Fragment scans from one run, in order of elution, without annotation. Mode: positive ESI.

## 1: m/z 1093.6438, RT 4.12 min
344.192 100
926.520 44
583.338 30
927.523 22
227.111 20
345.194 15
584.340 9
1032.632 9
472.252 9
455.276 8
638.365 8
865.495 7
342.191 7
199.116 6
229.127 6
454.240 6
928.526 6
1033.636 5

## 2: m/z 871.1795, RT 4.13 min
344.192 100
583.338 52
227.112 30
653.377 29
453.258 21
455.277 18
340.172 18
584.341 17
638.366 16
345.194 16
199.116 15
342.191 13
654.382 11
226.127 10
229.126 10
296.206 9
197.137 8
635.365 8

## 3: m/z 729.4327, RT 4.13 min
344.192 100
200.147 89
583.339 79
227.112 52
455.279 47
199.116 39
342.192 36
638.364 36
229.162 34
245.134 30
584.339 27
229.128 26
228.143 25
120.089 23
427.281 21
183.120 19
155.126 18
639.373 18

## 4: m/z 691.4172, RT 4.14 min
583.338 100
229.164 87
344.192 86
227.113 63
245.135 58
342.191 57
455.277 53
199.117 49
70.073 42
211.152 41
183.157 40
584.338 38
472.301 31
120.088 30
229.128 29
217.143 28
358.221 28
456.280 25

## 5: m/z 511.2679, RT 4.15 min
227.126 100
255.122 92
228.129 16
283.117 16
256.125 14
130.072 12
229.163 8
70.073 3
284.120 3
229.131 2
110.081 2
257.130 1
230.167 1
245.120 1
86.104 1
380.172 1

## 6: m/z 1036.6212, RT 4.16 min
344.192 100
926.520 30
583.336 28
227.111 21
345.195 17
927.522 15
584.341 10
472.251 9
455.275 9
342.192 7
229.127 7
751.454 6
199.115 6
454.242 6
472.303 5
247.138 5
928.525 5
555.341 4

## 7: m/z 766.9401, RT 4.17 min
409.219 100
344.192 89
508.289 81
583.338 75
381.224 52
169.142 38
310.149 35
227.111 34
455.276 27
584.340 27
410.222 26
480.293 25
509.292 22
607.360 21
342.192 21
199.116 17
345.195 16
229.127 14

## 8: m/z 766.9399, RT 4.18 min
409.220 100
344.192 79
508.289 75
583.339 65
381.224 55
169.141 44
310.149 39
227.111 37
455.278 27
342.192 25
584.340 25
410.222 23
509.293 23
480.294 23
199.116 18
607.360 18
345.195 15
292.140 15

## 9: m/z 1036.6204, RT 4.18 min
344.192 100
926.519 28
583.337 28
227.112 21
345.196 16
927.524 13
455.275 10
584.342 9
342.190 8
472.252 8
229.163 7
199.117 7
751.452 7
229.126 6
245.125 6
454.239 5
247.136 5
472.302 5

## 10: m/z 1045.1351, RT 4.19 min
344.192 100
245.122 41
583.339 37
926.518 30
827.449 18
227.112 17
345.194 16
927.521 13
455.277 12
584.340 11
342.192 10
472.251 9
828.452 8
638.367 7
229.163 7
229.125 7
751.456 6
1032.633 6

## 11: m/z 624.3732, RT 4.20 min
622.042 100
540.019 10
229.163 7
558.029 4
478.001 4
476.007 2
393.980 2
283.138 2
455.999 2
413.987 2
415.983 2
331.963 1
541.022 1
351.217 1
188.152 1

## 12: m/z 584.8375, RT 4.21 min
231.131 100
183.157 94
259.127 75
230.122 65
303.216 50
211.151 50
229.163 49
331.212 39
116.078 30
70.073 25
140.150 23
356.182 22
326.216 20
337.233 20
184.157 18
155.090 18
245.132 18
146.042 15

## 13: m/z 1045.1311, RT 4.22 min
344.193 100
245.121 60
583.335 42
926.519 27
827.449 24
227.110 22
345.192 18
927.519 17
584.339 17
455.275 14
828.452 13
229.161 12
342.191 11
326.217 9
1032.628 9
638.366 9
472.303 8
472.254 7

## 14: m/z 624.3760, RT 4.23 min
622.042 100
540.017 11
478.000 4
558.029 4
229.162 4
476.004 2
393.980 2
455.998 2
415.983 2
413.987 2
541.021 1
331.963 1

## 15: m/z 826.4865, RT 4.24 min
344.191 100
239.184 63
588.315 52
483.308 35
211.190 27
826.490 25
227.111 24
589.320 23
345.194 18
336.239 17
245.133 15
229.163 15
217.140 14
455.311 13
484.313 12
140.151 11
240.187 9
491.263 8

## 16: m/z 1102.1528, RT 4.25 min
344.191 100
926.518 40
583.337 32
227.111 21
927.520 18
345.193 15
229.163 12
245.122 12
584.339 11
472.250 10
1032.629 10
455.275 8
342.191 7
230.122 7
594.340 7
928.524 6
199.115 6
229.125 6

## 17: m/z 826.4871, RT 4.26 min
344.191 100
239.184 69
588.314 44
483.306 26
227.111 23
211.188 23
345.194 20
826.486 19
589.318 17
336.238 16
217.142 14
229.163 14
245.132 14
140.151 13
240.187 11
484.311 11
455.311 10
491.261 8

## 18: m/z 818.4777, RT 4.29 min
344.190 100
229.163 42
227.111 41
583.340 29
710.438 27
229.125 22
345.195 21
199.116 20
455.278 19
211.153 18
70.073 17
611.370 16
245.123 15
310.225 14
183.157 13
437.216 13
711.444 13
584.336 13

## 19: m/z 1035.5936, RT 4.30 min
245.121 100
583.337 47
344.190 33
827.446 30
1032.630 23
584.339 19
638.365 17
828.447 13
926.516 13
229.164 12
455.276 12
227.112 12
246.125 11
342.189 10
230.121 10
639.369 10
1033.626 9
848.468 9

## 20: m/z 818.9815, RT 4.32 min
344.190 100
229.163 53
227.112 39
583.335 36
199.117 24
710.442 20
345.199 19
211.153 18
183.158 18
217.140 18
229.127 18
245.126 16
711.442 16
120.088 15
155.091 15
360.201 15
244.135 14
527.292 13

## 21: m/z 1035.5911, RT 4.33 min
245.121 100
583.335 50
344.191 46
827.448 35
638.367 23
584.340 22
828.445 21
229.165 21
455.277 18
230.121 16
342.193 15
1032.624 13
345.192 13
244.138 12
409.256 12
926.511 11
355.170 11
246.127 10

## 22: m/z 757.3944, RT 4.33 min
344.190 100
229.163 44
227.110 29
588.322 24
345.195 20
217.142 18
70.073 15
440.260 12
199.114 12
267.139 11
212.113 11
245.130 11
215.149 11
116.076 9
589.320 9
211.150 9
268.174 9
120.087 7

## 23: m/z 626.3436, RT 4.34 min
623.044 100
229.162 27
624.047 26
273.143 19
541.022 13
183.157 12
301.137 10
211.151 8
70.073 7
282.154 6
622.044 6
230.168 5
274.146 5
559.030 4
283.138 4
116.079 4
326.215 4
479.001 3

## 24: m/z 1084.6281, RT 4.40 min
344.191 100
583.338 39
926.518 35
345.191 18
227.111 16
927.518 14
638.362 14
1032.636 11
584.339 10
455.275 9
229.164 9
230.122 8
823.432 8
409.257 8
1033.627 7
342.188 7
594.329 6
639.367 6

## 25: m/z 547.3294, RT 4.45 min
245.123 100
342.189 54
239.219 45
455.273 38
140.151 33
267.214 28
120.088 23
427.281 23
217.137 20
343.192 16
246.126 16
70.072 15
472.297 14
195.119 13
167.126 12
364.266 11
181.105 10
110.078 9

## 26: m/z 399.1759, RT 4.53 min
266.137 100
185.079 37
213.073 21
267.141 11
167.068 8
248.125 7
195.064 5
294.138 4
249.130 4
214.078 4
186.078 3

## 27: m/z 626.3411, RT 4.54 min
623.044 100
624.045 26
273.142 15
541.019 11
183.157 10
211.151 10
301.137 9
229.163 8
360.199 6
559.030 5
622.040 5
274.147 4
206.064 4
326.216 4
263.147 3
398.193 3
542.023 3
478.000 3

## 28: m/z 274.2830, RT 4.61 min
274.283 100
256.272 23
106.093 11
88.085 6
70.071 4

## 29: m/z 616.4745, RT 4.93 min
540.014 100
117.097 51
558.028 46
175.140 41
478.000 32
393.978 26
476.003 23
455.999 18
413.989 16
457.992 12
233.181 11
290.935 10
415.986 10
351.965 9
70.070 8
157.130 8
118.100 7
183.157 7

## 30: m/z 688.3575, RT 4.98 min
335.158 100
363.153 66
211.150 65
183.155 59
268.078 35
336.161 25
364.156 22
229.160 18
326.218 18
116.076 14
460.205 14
212.152 11
70.073 10
184.158 9
250.070 8
230.117 6
243.144 6
573.294 5

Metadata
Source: Staphylococcus aureus
Mass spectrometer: maXis
Preparation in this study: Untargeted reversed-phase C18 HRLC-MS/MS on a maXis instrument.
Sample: method: RP-C18 untargeted LC-MS/MS, maXis; medium: RPMI
Data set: UCSD U01 iARM Set01 COM01 RPMI Metabolomics Untargeted RP-C18
